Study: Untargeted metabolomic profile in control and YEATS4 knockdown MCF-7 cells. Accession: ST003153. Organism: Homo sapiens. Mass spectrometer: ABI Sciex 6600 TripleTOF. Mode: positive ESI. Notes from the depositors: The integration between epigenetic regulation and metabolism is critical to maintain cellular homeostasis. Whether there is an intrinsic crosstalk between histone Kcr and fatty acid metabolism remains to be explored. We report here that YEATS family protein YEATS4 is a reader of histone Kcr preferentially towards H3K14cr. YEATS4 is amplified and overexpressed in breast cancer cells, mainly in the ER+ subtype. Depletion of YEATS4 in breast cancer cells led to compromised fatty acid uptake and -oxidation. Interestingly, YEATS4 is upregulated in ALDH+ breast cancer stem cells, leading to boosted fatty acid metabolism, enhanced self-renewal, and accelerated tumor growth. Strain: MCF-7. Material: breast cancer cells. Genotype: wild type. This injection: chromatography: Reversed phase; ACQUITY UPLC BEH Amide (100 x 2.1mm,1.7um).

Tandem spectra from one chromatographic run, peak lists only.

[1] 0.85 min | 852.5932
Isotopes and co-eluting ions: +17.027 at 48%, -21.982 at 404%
155.0787;66 177.1389;66 177.9122;66 179.0274;66 180.9411;66 184.0814;847 194.2456;66 195.1065;66 206.9977;66 271.7647;66 273.3075;66 292.7128;66 387.0252;66 391.0056;66 431.0802;66 447.1324;66 453.4128;66 532.2877;66 536.7064;131 546.4263;66 550.1152;66 562.6722;66 573.4006;66 577.7432;66 578.0811;66 581.6616;66 583.5917;66 689.0237;66 710.6423;197 711.5942;66 732.5795;197 740.4898;66 799.6010;262 817.3871;131 835.6166;131 852.5939;1000

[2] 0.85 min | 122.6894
53.0406;96 78.0360;347 80.0526;1000

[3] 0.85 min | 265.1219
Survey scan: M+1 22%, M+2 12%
53.0396;135 78.0360;247 80.0538;1000 122.0761;52 123.0579;244 149.0857;88 223.9834;51

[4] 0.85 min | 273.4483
43.9722;333 56.0545;333 57.0713;333 60.8872;333 71.0797;333 81.0503;333 88.0779;1000 93.9919;333 95.0549;333 102.0931;333 104.0607;333 105.0450;333 106.0919;667 118.0509;333 122.0823;333 123.0610;333 125.0175;333 127.8921;333 149.0891;667 156.1041;333 162.0883;333 165.0756;333 181.0526;333 195.8058;333 199.1216;333 205.1214;333 212.0527;333 226.7598;333 228.1842;333 232.8228;333 233.0094;333 233.9865;333 240.8661;333 256.2769;333 260.2609;333 261.7526;333

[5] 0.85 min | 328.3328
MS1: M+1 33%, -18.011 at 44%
56.0503;333 68.9338;333 75.0264;333 75.8907;333 80.9289;333 81.0427;333 83.0847;333 95.0864;333 97.1019;333 98.9860;1000 106.9477;333 114.0962;667 122.0761;333 125.0756;333 138.0480;333 154.0774;333 159.9305;333 168.0702;333 170.0418;333 178.8694;333 180.0725;333 196.1737;667 196.9106;333 201.0957;333 210.0600;333 211.8624;333 212.2451;333 213.8163;333 217.7552;333 221.0840;333 229.1980;333 230.2566;1000 274.2747;667 292.3112;667 310.3201;667 317.9370;667

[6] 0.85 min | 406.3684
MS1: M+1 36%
47.0242;60 72.9197;60 74.0400;60 95.0891;60 106.8896;60 108.9804;60 131.8237;60 158.0875;60 166.0087;60 199.1692;60 218.1391;60 245.0830;60 254.1283;60 256.2724;180 263.0890;60 265.9805;60 290.2916;60 293.1865;60 294.9048;51 295.7573;51 296.0547;51 297.3619;51 297.8080;51 300.2966;180 301.7474;51 302.3580;51 303.2849;51 303.7844;51 310.3350;60 328.3654;60 344.3445;60 348.9549;60 374.2864;60 388.3560;120 391.0471;120 406.3654;1000

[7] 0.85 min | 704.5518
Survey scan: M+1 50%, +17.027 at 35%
184.0794;1000 704.5521;644

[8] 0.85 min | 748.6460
184.0794;1000 185.0837;101 186.0908;57 704.5446;350

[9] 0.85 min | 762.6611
184.0794;1000 185.0856;307 186.0793;80 621.5065;283 748.6153;141

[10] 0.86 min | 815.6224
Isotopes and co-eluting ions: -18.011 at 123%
125.0018;55 184.0775;490 185.0837;83 186.0869;55 621.5204;188 674.5252;55 677.6569;55 716.5773;55 762.6191;1000

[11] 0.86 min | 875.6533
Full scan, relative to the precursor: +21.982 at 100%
155.8882;251 184.0756;754 216.2667;251 258.2379;251 282.0163;251 288.8806;251 299.2503;251 301.0643;251 305.8405;251 312.0381;251 352.8327;251 384.8080;251 394.3612;251 402.8911;251 419.8674;251 467.8023;251 475.2699;251 479.3843;251 487.1357;251 493.0563;251 494.4366;251 510.3595;251 549.4658;251 553.2773;251 557.4271;251 563.3222;251 579.1829;251 606.5150;251 610.5920;503 619.9168;251 636.0818;251 669.1377;251 672.4865;251 732.5753;754 815.6277;1000 820.5800;754

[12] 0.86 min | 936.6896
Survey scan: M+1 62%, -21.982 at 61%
55.9630;81 176.8808;81 184.0775;203 196.1639;81 239.0874;81 274.3353;81 309.0613;41 312.7759;41 315.6732;41 318.7644;41 320.0605;41 320.7070;41 336.1864;41 336.7819;41 337.3315;41 345.1639;41 349.2753;41 351.7116;41 354.3099;41 356.1402;41 361.1411;41 366.9033;41 367.3934;41 367.6897;41 368.0428;41 372.8875;41 374.6698;41 375.9004;41 378.7778;41 382.0451;41 382.9632;41 406.3937;81 458.4389;81 754.5216;81 794.8230;81 936.6875;1000
